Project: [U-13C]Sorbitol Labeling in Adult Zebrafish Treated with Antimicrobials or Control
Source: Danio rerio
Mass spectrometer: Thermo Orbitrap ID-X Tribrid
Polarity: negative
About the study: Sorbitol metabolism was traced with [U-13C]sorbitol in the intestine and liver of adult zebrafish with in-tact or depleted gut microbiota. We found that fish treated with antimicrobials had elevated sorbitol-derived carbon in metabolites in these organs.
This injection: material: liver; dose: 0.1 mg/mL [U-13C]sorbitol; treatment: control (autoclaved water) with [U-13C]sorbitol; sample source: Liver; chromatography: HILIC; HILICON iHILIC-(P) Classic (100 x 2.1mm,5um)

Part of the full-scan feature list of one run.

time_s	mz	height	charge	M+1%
536	102.056	6.2e3	-	-
537	142.020	1.7e4	1	6
537	88.041	4.7e3	-	-
537	121.039	3.2e3	-	-
537	146.046	5.9e4	1	3
537	308.098	3.6e3	-	-
538	134.894	5.3e3	-	-
538	94.981	3.4e4	-	-
538	226.996	1.4e4	-	-
538	236.004	7.0e3	-	-
539	106.041	1.3e4	-	-
539	76.970	3.7e3	-	-
539	87.003	3.1e3	-	-
540	254.016	5.7e4	1	4
540	320.092	3.6e4	1	9
540	120.038	2.0e4	-	-
540	101.025	5.4e3	-	-
540	101.061	4.4e3	-	-
540	228.993	4.0e3	-	-
540	146.966	5.9e4	-	-
540	174.992	3.1e3	-	-
541	162.982	3.4e4	-	-
541	239.077	4.0e3	-	-
541	98.972	3.2e3	-	-
541	99.020	3.6e3	-	-
541	129.056	3.3e3	-	-
543	88.004	5.3e3	-	-
543	146.025	4.5e3	-	-
543	151.043	3.1e3	-	-
544	201.027	4.0e3	-	-
544	174.077	4.3e3	-	-
545	127.897	1.6e4	-	-
546	114.936	7.0e4	-	-
546	114.019	6.5e3	-	-
546	156.998	3.9e3	-	-
546	95.025	3.9e3	-	-
546	200.050	9.1e3	-	-
546	175.019	5.8e3	-	-
547	174.017	5.2e3	-	-
548	116.935	2.0e4	-	-
548	260.002	5.5e3	-	-
548	71.014	3.6e3	-	-
549	238.021	9.4e4	1	2
549	115.004	8.3e4	-	-
549	351.057	3.0e4	1	12
549	373.039	5.9e3	1	15
549	211.001	4.7e3	-	-
549	104.035	9.2e4	-	-
549	87.009	5.2e4	-	-
549	239.023	3.2e3	-	-
550	114.936	6.7e4	1	1
551	175.032	7.4e3	-	-
552	74.025	5.8e3	1	8
552	175.017	4.6e3	-	-
552	175.027	3.6e4	1	6
552	273.022	4.1e3	-	-
553	118.993	6.2e3	-	-
553	148.061	5.1e3	-	-
553	175.019	4.8e3	-	-
553	78.959	4.7e4	-	-
553	74.025	1.8e4	-	-
554	110.985	6.3e4	-	-
554	121.032	3.6e3	-	-
555	147.946	1.1e4	-	-
555	112.052	4.8e3	-	-
556	99.009	5.4e3	-	-
556	134.866	4.7e3	-	-
558	254.016	9.7e4	1	4
558	78.959	8.0e4	-	-
558	161.046	4.4e4	-	-
558	129.056	6.1e3	-	-
558	149.945	4.9e3	-	-
558	119.032	3.7e3	-	-
558	101.061	3.3e3	-	-
558	119.032	3.1e3	-	-
558	110.985	9.5e4	-	-
558	341.109	8.5e4	1	9
558	401.130	4.7e4	1	12
558	226.996	1.6e4	1	8
558	236.004	8.4e3	-	-
558	377.086	7.6e3	1	14
558	221.066	4.5e3	-	-
558	255.054	3.1e3	-	-
559	78.959	7.7e4	-	-
559	120.038	2.2e4	1	7
559	132.868	1.0e4	-	-
559	404.105	1.5e4	-	-
560	99.009	3.3e3	-	-
560	151.043	3.2e3	-	-
561	134.894	3.4e3	-	-
562	88.004	3.9e3	-	-
563	151.043	3.6e3	-	-
563	134.865	3.5e3	-	-
563	146.966	9.6e4	-	-
563	103.040	3.2e4	-	-
563	130.087	2.1e4	-	-
563	156.001	3.9e3	-	-
563	99.020	3.5e3	-	-
564	120.038	2.5e4	-	-
564	82.041	4.8e3	-	-
564	83.025	1.8e4	-	-
565	124.040	3.7e3	-	-
566	142.020	2.1e4	-	-
566	109.041	4.6e3	-	-
566	111.020	4.4e3	-	-
567	121.031	3.7e3	-	-
569	196.054	4.7e3	-	-
569	116.928	3.5e3	-	-
569	85.029	1.4e4	-	-
569	349.184	1.3e4	1	15
569	371.166	6.5e3	1	18
570	237.084	2.2e4	1	7
570	259.066	7.5e3	-	-
570	210.065	7.0e3	-	-
570	232.047	3.8e3	-	-
570	119.032	3.7e3	-	-
570	141.020	1.5e4	-	-
570	256.091	1.1e4	1	11
570	175.085	3.9e3	-	-
570	278.073	3.3e3	-	-
572	129.019	6.6e4	1	3
572	123.989	3.5e3	-	-
573	76.970	3.9e3	-	-
574	215.032	7.4e3	-	-
574	242.051	6.8e3	-	-
574	299.026	3.6e3	-	-
574	296.051	3.5e3	-	-
575	112.999	8.6e3	-	-
575	156.946	6.9e3	-	-
575	121.039	4.0e3	-	-
575	159.066	3.8e3	-	-
576	117.019	5.8e4	-	-
577	94.981	5.8e4	-	-
577	73.029	3.4e4	-	-
577	141.013	4.6e3	-	-
577	119.032	3.7e3	-	-
577	121.029	6.1e3	-	-
578	267.072	1.1e4	1	12
578	159.030	8.4e3	-	-
578	99.008	3.1e3	-	-
579	117.019	6.0e4	-	-
579	161.046	3.0e3	-	-
580	125.900	4.3e4	-	-
580	141.019	1.4e4	-	-
580	118.051	1.1e4	1	7
580	127.015	5.8e3	-	-
580	346.042	5.4e3	-	-
580	89.026	3.7e3	-	-
581	157.123	1.6e4	-	-
581	243.009	6.8e3	-	-
581	346.044	6.4e3	-	-
581	347.053	5.3e3	-	-
581	404.014	3.9e3	-	-
581	75.009	1.1e4	-	-
581	201.025	6.1e3	-	-
581	409.051	4.6e3	1	15
582	146.046	4.4e4	1	4
582	115.040	6.8e3	-	-
582	158.046	4.1e3	-	-
582	116.035	3.3e3	-	-
582	110.024	3.1e3	-	-
583	68.996	3.9e4	-	-
583	431.033	4.3e3	-	-
583	428.059	1.2e4	1	11
583	173.424	3.1e3	-	-
584	217.003	4.3e4	-	-
584	156.991	2.5e4	-	-
584	368.038	6.4e3	1	11
584	121.031	4.6e3	-	-
584	174.957	9.6e4	-	-
584	255.233	2.5e4	1	9
584	116.072	1.1e4	-	-
584	346.066	9.0e3	-	-
584	346.069	6.6e3	-	-
584	151.043	3.5e3	-	-
585	146.966	8.3e4	-	-
585	202.079	7.5e3	-	-
585	270.101	6.5e3	1	12
586	182.989	1.1e5	1	1
586	99.006	7.6e3	-	-
586	209.030	4.2e3	-	-
586	99.020	4.1e3	-	-
586	182.013	3.8e3	-	-
586	256.236	3.8e3	-	-
586	121.032	3.4e3	-	-
587	94.981	4.1e4	-	-
587	142.020	2.5e4	-	-
587	112.988	6.8e3	-	-
587	99.007	4.6e3	-	-
587	98.025	4.0e3	-	-
587	162.982	4.2e4	-	-
587	119.037	1.3e4	-	-
587	112.052	1.1e4	-	-
588	191.019	1.1e4	-	-
589	114.936	4.3e4	-	-
589	125.900	8.3e4	-	-
589	147.030	4.0e4	-	-
589	134.894	3.6e3	-	-
590	286.060	4.0e4	1	7
590	283.264	9.0e3	-	-
